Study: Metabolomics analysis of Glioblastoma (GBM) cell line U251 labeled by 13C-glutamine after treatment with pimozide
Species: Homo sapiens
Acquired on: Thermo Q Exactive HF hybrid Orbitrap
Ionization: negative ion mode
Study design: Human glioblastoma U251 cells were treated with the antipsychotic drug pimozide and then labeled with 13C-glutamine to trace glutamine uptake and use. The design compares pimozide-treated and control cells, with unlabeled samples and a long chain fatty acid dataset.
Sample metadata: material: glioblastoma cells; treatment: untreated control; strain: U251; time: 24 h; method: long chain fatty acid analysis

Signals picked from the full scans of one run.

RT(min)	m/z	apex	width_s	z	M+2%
10.72	502.149	1.7e5	4	-	-
10.72	611.029	5.5e4	5	-	-
10.72	637.012	7.7e4	3	-	-
10.72	556.219	7.4e4	3	-	-
10.73	555.217	2.3e5	3	-	-
10.73	451.151	2.0e5	7	1	-
10.73	569.229	1.4e5	3	1	-
10.73	509.269	8.4e4	3	1	-
10.73	477.332	8.4e4	3	-	-
10.73	313.239	6.8e4	4	-	-
10.74	491.346	5.7e4	2	-	-
10.74	647.055	5.7e4	2	-	-
10.74	568.269	3.3e5	4	1	9
10.74	502.294	6.3e4	4	-	-
10.75	531.023	5.6e4	1	-	-
10.75	520.152	1.3e5	17	-	-
10.75	613.033	5.8e4	1	-	-
10.75	549.328	5.7e4	3	-	-
10.76	291.160	1.7e5	6	1	-
10.76	629.019	6.0e4	16	-	-
10.76	295.228	3.1e5	5	1	-
10.76	701.294	1.7e5	3	-	-
10.76	719.216	9.6e4	3	1	-
10.76	535.313	6.4e4	2	-	-
10.76	521.148	6.2e4	12	-	-
10.77	583.290	2.7e5	3	1	-
10.77	687.278	1.2e5	3	1	-
10.77	433.282	7.1e4	4	-	-
10.77	216.854	6.4e4	12	-	-
10.77	280.167	1.1e5	5	-	-
10.77	432.280	1.1e5	6	-	-
10.77	505.258	9.1e4	3	-	-
10.77	316.249	6.1e4	3	-	-
10.77	622.297	5.8e4	2	-	-
10.78	197.155	6.3e4	5	-	-
10.78	538.350	5.6e4	3	-	-
10.78	594.282	1.7e5	3	-	-
10.78	636.392	2.1e5	3	1	-
10.79	608.296	1.4e5	3	1	-
10.79	626.222	1.1e5	3	1	-
10.79	637.005	6.8e4	2	-	-
10.79	428.303	5.5e4	2	-	-
10.80	506.092	1.1e5	6	-	-
10.80	389.347	1.0e5	3	-	-
10.80	374.328	1.7e5	4	1	-
10.80	777.321	5.5e4	2	1	-
10.80	402.359	3.2e5	3	1	-
10.80	361.148	1.6e5	5	1	-
10.80	416.375	9.7e4	4	1	-
10.81	701.022	5.4e4	9	-	-
10.81	511.350	1.6e5	3	1	-
10.82	570.284	1.0e5	4	-	-
10.82	493.306	6.0e4	2	-	-
10.82	613.028	6.1e4	7	-	-
10.82	637.014	5.5e4	1	-	-
10.82	475.331	8.8e4	3	-	-
10.82	319.249	7.9e4	3	-	-
10.82	333.265	7.9e4	3	-	-
10.82	360.216	5.4e4	3	-	-
10.82	711.025	5.5e4	7	-	-
10.83	359.208	2.8e5	4	-	-
10.83	560.336	7.1e4	3	1	-
10.83	375.161	1.2e5	4	1	-
10.83	479.375	6.0e4	2	-	-
10.83	329.155	2.1e5	3	1	-
10.83	405.207	1.7e5	4	1	-
10.84	391.192	1.6e5	3	-	-
10.85	535.313	1.3e5	3	-	-
10.85	549.328	1.2e5	3	-	-
10.85	249.150	8.7e4	3	-	-
10.85	735.186	3.0e5	10	1	-
10.85	339.182	7.0e4	5	-	-
10.86	737.187	6.9e4	8	-	-
10.87	660.390	6.3e4	2	1	-
10.87	648.348	8.5e4	3	1	-
10.87	508.754	6.2e4	3	2	-
10.87	563.348	6.8e4	3	-	-
10.87	637.008	6.5e4	4	-	-
10.87	582.369	7.5e4	2	-	-
10.88	481.258	3.0e5	4	-	-
10.88	704.417	7.1e4	2	1	-
10.88	638.278	5.7e4	2	-	-
10.88	690.404	8.8e4	2	1	-
10.88	433.344	6.0e4	2	-	-
10.88	482.260	8.3e4	3	1	-
10.88	693.032	7.2e4	27	-	-
10.88	325.202	5.8e4	4	-	-
10.88	480.301	1.4e5	3	-	-
10.88	419.303	6.2e4	3	-	-
10.88	560.296	5.9e4	3	-	-
10.88	709.045	5.4e4	6	-	-
10.89	466.331	2.5e5	3	1	-
10.89	546.281	1.8e5	3	1	-
10.89	404.151	9.8e4	6	-	-
10.89	438.299	7.2e4	2	-	-
10.89	579.305	6.3e4	3	-	-
10.89	578.221	6.2e4	2	-	-
10.89	725.040	6.1e4	2	-	-
10.89	622.375	2.7e5	3	-	-
10.89	480.345	1.7e5	3	1	-
10.89	661.024	7.8e4	12	-	-
10.90	683.034	9.4e4	52	-	-
10.90	747.046	6.1e4	6	-	-
10.90	607.289	2.8e5	3	1	-
10.90	699.383	2.3e5	3	1	-
10.90	713.399	2.3e5	3	1	-
10.90	645.305	1.4e5	3	1	-
10.90	623.379	8.9e4	2	-	-
10.90	484.155	5.5e4	8	-	-
10.90	566.161	7.9e4	3	-	-
10.91	488.082	8.1e4	3	1	-
10.91	502.148	3.6e5	3	1	-
10.91	452.154	1.6e5	3	-	-
10.91	287.223	6.7e4	12	-	-
10.91	534.157	7.5e4	4	1	-
10.91	188.972	7.0e4	25	-	-
10.92	533.165	8.8e4	18	-	-
10.92	552.148	7.8e4	10	-	-
10.92	456.143	6.7e4	2	-	-
10.92	291.160	2.4e5	4	-	-
10.93	518.250	2.4e5	4	-	-
10.93	701.025	8.2e4	10	-	-
10.93	291.200	1.3e5	6	-	-
10.93	581.026	6.1e4	3	-	-
10.93	739.044	5.8e4	1	-	-
10.93	713.029	5.7e4	1	-	-
10.93	230.989	6.5e4	1	-	-
10.93	575.285	9.6e4	3	-	-
10.94	391.307	7.8e4	2	-	-
10.94	519.252	6.1e4	4	-	-
10.94	581.022	6.3e4	19	-	-
10.94	596.193	6.3e4	4	-	-
10.94	360.222	9.3e4	3	-	-
10.94	515.265	9.3e4	2	2	-
10.94	389.290	7.0e4	3	-	-
10.94	549.015	5.8e4	2	-	-
10.94	625.042	5.7e4	1	-	-
10.94	648.350	2.5e5	3	1	-
10.94	563.347	2.1e5	3	-	-
10.94	638.278	1.8e5	3	-	-
10.94	634.334	1.6e5	3	1	-
10.94	561.270	1.5e5	3	1	-
10.94	662.366	1.0e5	3	1	-
10.94	556.318	8.1e4	3	-	-
10.94	377.291	6.7e4	3	-	-
10.95	508.754	2.1e5	3	2	-
10.95	375.276	6.9e4	3	-	-
10.95	516.266	5.8e4	2	-	-
10.95	506.325	8.5e4	3	-	-
10.95	610.374	6.5e4	3	-	-
10.95	597.305	1.0e5	3	-	-
10.95	564.350	6.9e4	2	-	-
10.96	631.022	5.8e4	5	-	-
10.96	616.327	1.5e5	3	1	-
10.96	727.038	5.5e4	12	-	-
10.97	438.299	2.3e5	3	1	-
10.97	433.141	6.0e4	3	-	-
10.97	351.221	5.8e4	3	-	-
10.97	630.343	1.0e5	3	-	-
10.97	584.357	6.9e4	3	-	-
10.97	479.335	2.1e5	3	-	-
10.97	285.244	8.1e4	13	-	-
10.98	436.284	2.0e5	3	-	-
10.98	622.310	1.9e5	4	1	-
10.99	653.293	1.4e5	3	1	-
10.99	639.278	1.4e5	5	1	-
10.99	293.212	1.4e5	4	-	-
10.99	643.033	5.7e4	2	-	-
11.00	461.328	1.4e5	3	1	-
11.00	475.344	1.3e5	3	1	-
11.00	671.215	1.0e5	3	-	-
11.00	620.295	9.2e4	6	-	-
11.00	481.300	8.9e4	4	-	-
11.00	340.250	2.3e5	3	1	-
11.00	313.164	8.0e4	12	-	-
11.00	538.351	7.1e4	5	-	-
11.00	378.232	1.7e5	3	1	-
11.00	436.343	1.4e5	4	1	-
11.00	422.328	1.2e5	4	-	-
11.01	614.349	8.9e4	3	1	-
11.01	329.156	8.4e4	4	-	-
11.01	325.238	8.5e4	3	-	-
11.01	347.152	6.6e4	5	-	-
11.01	450.360	5.5e4	3	-	-
11.01	337.203	7.7e4	4	-	-
11.01	628.364	6.0e4	3	-	-
11.01	547.014	5.9e4	6	-	-
11.02	594.340	2.2e5	5	-	-
11.02	598.281	2.4e5	3	-	-
11.02	267.197	2.3e5	4	1	-
11.02	466.331	2.2e5	3	1	-
11.02	760.520	1.5e5	3	-	-
11.02	385.260	1.2e5	3	-	-
11.02	383.208	8.7e4	4	-	-
11.02	404.248	6.9e4	3	-	-
11.02	792.526	5.7e4	2	-	-
11.02	570.379	9.0e4	3	-	-
11.02	677.045	5.7e4	4	-	-
11.02	523.352	3.5e5	3	1	-
11.03	488.758	2.1e5	3	2	-
11.03	622.372	1.5e5	3	1	-
11.03	543.339	7.4e4	3	-	-
11.03	741.061	1.6e5	6	-	-
11.03	516.321	1.1e5	3	-	-
11.03	599.283	9.8e4	3	-	-
11.03	344.174	8.1e4	3	-	-
11.03	761.524	6.7e4	3	-	-
11.03	679.017	5.9e4	15	-	-
11.03	595.290	2.7e5	4	1	-
11.03	595.344	7.1e4	3	-	-
11.03	755.078	8.7e4	3	1	-
11.03	743.062	6.2e4	2	-	-
11.04	343.171	2.8e5	3	-	-
11.04	742.061	7.0e4	3	-	-
11.04	790.531	8.6e4	2	1	-
11.04	283.228	7.2e4	5	-	-
11.04	758.052	5.5e4	3	-	-
11.05	662.406	2.9e5	2	1	-
11.05	765.581	8.1e4	2	1	-
11.05	377.162	8.7e4	4	-	-
11.05	701.018	6.1e4	2	-	-
11.05	295.227	1.1e5	4	-	-
11.06	597.305	1.5e5	4	-	-
11.06	366.227	8.7e4	3	-	-
11.06	311.223	7.0e4	10	-	-
11.06	352.211	1.4e5	3	-	-
11.06	355.286	6.4e4	7	-	-
11.06	591.351	9.3e4	4	-	-
11.07	382.232	1.0e5	3	-	-
11.07	384.149	7.9e4	3	-	-
11.07	590.348	2.7e5	3	-	-
11.07	367.213	2.4e5	3	1	-
11.07	430.227	6.0e4	4	-	-
11.08	265.181	2.7e5	3	1	-
11.08	604.363	1.7e5	3	1	-
11.08	637.008	8.6e4	15	-	-
11.08	221.191	8.5e4	3	-	-
11.08	663.027	6.3e4	14	-	-
11.08	383.281	1.1e5	8	1	-
11.08	466.294	5.9e4	3	-	-
11.08	713.028	5.6e4	6	-	-
11.09	361.206	2.4e5	3	1	-
11.09	295.241	8.1e4	3	-	-
11.09	507.273	3.2e5	4	1	-
11.10	223.171	1.9e5	4	-	-
11.10	480.343	6.1e4	3	-	-
11.10	578.347	6.8e4	3	-	-
11.11	504.271	3.3e5	3	1	-
11.11	535.349	2.6e5	3	1	-
11.11	622.309	7.0e4	3	-	-
11.12	521.334	3.6e5	4	1	9
11.12	518.287	2.2e5	2	1	-
11.12	536.208	2.0e5	3	1	-
11.12	340.249	1.5e5	4	1	-
11.12	361.149	1.7e5	4	1	-
11.12	762.477	5.9e4	3	-	-
11.13	404.150	1.6e5	5	1	-
11.13	608.358	1.3e5	3	1	-
11.14	358.261	5.6e4	2	-	-
11.14	424.344	1.3e5	4	1	-
11.14	250.145	1.1e5	4	-	-
11.14	399.275	6.2e4	3	-	-
11.14	347.108	2.0e5	3	1	-
11.14	319.195	8.9e4	4	-	-
11.14	407.302	7.1e4	3	-	-
11.15	570.284	2.1e5	5	-	-
11.15	583.040	5.9e4	3	-	-
11.15	472.355	6.3e4	4	-	-
11.15	389.179	7.2e4	3	-	-
11.15	393.286	5.8e4	2	-	-
11.15	544.265	1.0e5	5	-	-
11.15	509.755	5.6e4	3	-	-
11.16	515.762	7.5e4	2	-	-
11.16	546.281	2.4e5	3	-	-
11.16	578.220	1.8e5	3	1	-
11.16	560.298	1.9e5	3	1	-
11.16	293.212	1.7e5	3	1	-
11.16	235.171	1.2e5	3	-	-
11.16	487.749	7.8e4	3	-	-
11.17	592.324	6.9e4	5	-	-
11.17	596.268	6.3e4	5	-	-
11.17	606.339	1.1e5	5	1	-
11.17	547.284	7.4e4	3	-	-
11.17	464.316	7.1e4	4	-	-
11.17	677.040	6.0e4	2	-	-
11.18	425.110	6.2e4	3	-	-
11.19	552.388	1.2e5	2	-	-
11.19	620.358	7.0e4	3	-	-
11.19	675.041	6.7e4	13	-	-
11.20	416.338	1.0e5	3	-	-
11.20	430.354	7.6e4	2	-	-
11.20	645.038	5.6e4	4	-	-
11.20	579.021	6.2e4	1	-	-
11.20	377.291	5.7e4	2	-	-
11.20	636.391	1.8e5	3	1	-
11.20	363.276	5.5e4	2	-	-
11.21	469.029	6.0e4	3	-	-
11.21	650.359	5.6e4	2	-	-
11.21	211.171	6.1e4	7	-	-
11.21	716.339	5.6e4	2	-	-
11.21	769.431	1.5e5	3	2	-
11.21	697.051	6.8e4	10	-	-
11.21	631.024	6.5e4	2	-	-
11.21	643.033	6.2e4	3	-	-
11.21	709.047	5.5e4	2	-	-
11.22	662.408	1.7e5	3	1	-
11.22	196.025	6.5e4	5	-	-
11.22	733.031	6.4e4	13	-	-
11.22	605.005	5.5e4	4	-	-
11.22	506.325	3.7e5	3	1	-
11.22	634.334	3.5e5	3	1	7
11.22	610.374	1.6e5	3	1	-
11.22	515.762	1.6e5	3	2	-
11.22	223.171	1.3e5	5	-	-
11.22	669.014	8.4e4	33	-	-
11.22	695.032	7.4e4	18	-	-
11.22	558.317	7.3e4	3	-	-
11.22	372.276	6.4e4	3	-	-
11.22	531.273	3.1e5	3	1	-
11.22	645.305	3.0e5	4	1	-
11.22	662.363	1.7e5	3	1	-
11.22	583.335	9.7e4	4	-	-
11.22	552.309	7.3e4	2	-	-
11.22	495.272	6.2e4	2	-	-
11.22	725.038	5.9e4	4	-	-
11.22	567.008	5.5e4	1	-	-
11.22	776.439	5.6e4	2	2	-
11.23	551.033	7.1e4	13	-	-
11.23	556.318	1.9e5	3	1	-
11.23	639.280	1.7e5	3	-	-
11.23	283.228	1.1e5	4	-	-
11.23	291.058	1.1e5	3	-	-
11.23	637.012	8.6e4	9	-	-
11.23	549.016	6.7e4	1	-	-
11.23	711.026	6.4e4	2	-	-
11.23	501.036	5.5e4	3	-	-
11.23	565.008	5.5e4	1	-	-
11.23	614.348	2.5e5	3	1	-
11.23	628.364	1.8e5	3	-	-
11.23	693.033	6.6e4	3	-	-
11.23	727.032	6.4e4	2	-	-
11.23	681.023	5.6e4	2	-	-
11.23	585.304	5.5e4	4	-	-
11.24	533.042	5.4e4	2	-	-
11.24	247.170	7.8e4	6	-	-
11.24	629.366	6.9e4	2	-	-
11.24	663.028	6.7e4	3	-	-
11.24	292.138	6.1e4	3	-	-
11.24	340.250	5.9e4	4	-	-
11.25	554.347	2.2e5	4	-	-
11.25	267.197	9.8e4	6	-	-
11.25	365.119	6.6e4	2	-	-
11.25	235.002	6.0e4	3	-	-
11.25	611.026	5.8e4	1	-	-
11.25	613.031	5.5e4	2	-	-
11.25	665.292	8.8e4	3	1	-
11.25	555.351	7.2e4	3	-	-
11.25	327.254	2.2e5	5	-	-
11.25	547.286	5.9e4	3	-	-
11.25	747.043	5.6e4	2	-	-
11.26	404.151	2.3e5	3	1	-
11.26	555.273	2.0e5	4	1	-
11.26	256.087	1.5e5	41	-	-
11.26	365.201	1.5e5	3	1	-
11.26	533.289	1.1e5	4	1	-
11.26	679.309	1.0e5	3	1	-
11.26	697.231	1.0e5	3	1	-
11.26	291.199	7.2e4	4	-	-
11.26	398.291	1.6e5	3	1	-
11.26	285.244	1.0e5	3	-	-
11.26	513.182	8.9e4	65	-	-
11.27	622.374	2.1e5	3	-	-
11.27	298.038	6.0e4	3	-	-
11.28	515.265	8.4e4	3	-	-
11.28	693.038	5.4e4	1	-	-
11.28	498.355	3.4e5	3	1	-
11.28	411.095	2.5e5	8	-	-
11.28	682.394	6.2e4	2	-	-
11.29	482.289	3.4e5	5	1	-
11.29	623.346	2.6e5	4	-	-
11.29	554.290	1.7e5	3	-	-
11.29	637.361	1.6e5	10	-	-
11.29	295.228	1.5e5	4	1	-
11.29	347.108	6.5e4	2	-	-
11.29	625.349	5.8e4	3	-	-
11.29	434.027	5.6e4	1	-	-
11.29	461.160	6.2e4	6	-	-
11.29	216.854	7.0e4	13	-	-
11.29	675.475	1.4e5	2	1	-
11.29	675.043	5.5e4	1	-	-
11.30	530.316	2.4e5	3	-	-
11.30	314.167	2.0e5	8	-	-
11.30	624.349	1.3e5	5	-	-
11.30	638.366	1.0e5	12	1	-
11.30	412.096	7.9e4	5	-	-
11.30	337.239	6.0e4	2	-	-
11.30	437.024	6.0e4	2	-	-
11.30	563.032	5.7e4	1	-	-
11.30	395.292	1.4e5	3	-	-
11.30	645.325	1.0e5	6	1	-
